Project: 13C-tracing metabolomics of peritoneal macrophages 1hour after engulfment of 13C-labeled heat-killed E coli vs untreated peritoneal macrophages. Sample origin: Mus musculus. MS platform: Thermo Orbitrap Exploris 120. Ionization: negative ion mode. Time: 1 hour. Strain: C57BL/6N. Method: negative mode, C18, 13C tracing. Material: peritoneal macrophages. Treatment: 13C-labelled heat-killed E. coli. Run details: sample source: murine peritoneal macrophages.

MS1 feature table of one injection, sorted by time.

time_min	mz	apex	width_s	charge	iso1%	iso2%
2.33	747.981	3.7e5	7	-	-	-
2.33	91.058	3.1e5	1	-	-	-
2.33	309.153	1.8e5	8	-	-	-
2.33	481.302	1.7e5	5	-	-	-
2.33	93.021	1.7e5	2	-	-	-
2.33	313.079	1.2e5	1	-	-	-
2.33	780.594	1.1e5	2	-	-	-
2.33	345.168	2.1e5	7	-	-	-
2.33	199.098	1.5e5	3	-	-	-
2.34	231.087	2.8e5	12	-	-	-
2.34	580.361	1.9e5	2	-	-	-
2.34	417.212	1.6e5	1	-	-	-
2.34	589.469	1.5e5	3	-	-	-
2.34	521.397	1.5e5	3	-	-	-
2.34	509.350	1.2e5	1	-	-	-
2.34	83.025	8.0e5	1	-	-	-
2.34	295.228	2.8e5	16	-	-	-
2.34	411.234	2.6e5	13	-	-	-
2.34	599.508	2.2e5	4	-	-	-
2.34	110.976	2.0e5	6	-	-	-
2.34	538.378	1.8e5	3	-	-	-
2.34	301.166	1.6e5	2	-	-	-
2.35	721.482	2.2e5	6	-	-	-
2.35	466.311	1.9e5	3	-	-	-
2.35	175.061	1.6e5	3	-	-	-
2.35	379.244	2.6e5	17	-	-	-
2.35	399.252	2.2e5	25	-	-	-
2.35	389.348	1.8e5	2	-	-	-
2.35	385.296	1.6e5	5	-	-	-
2.35	489.362	1.6e5	4	-	-	-
2.35	403.138	1.4e5	2	-	-	-
2.36	311.259	9.3e5	2	-	-	-
2.36	199.061	2.8e5	6	-	-	-
2.36	794.547	2.8e5	7	-	-	-
2.36	201.113	2.2e5	2	-	-	-
2.36	269.249	2.1e5	9	-	-	-
2.36	805.616	2.0e5	5	-	-	-
2.36	307.200	1.9e5	4	-	-	-
2.36	501.398	1.9e5	4	-	-	-
2.36	369.265	1.9e5	4	-	-	-
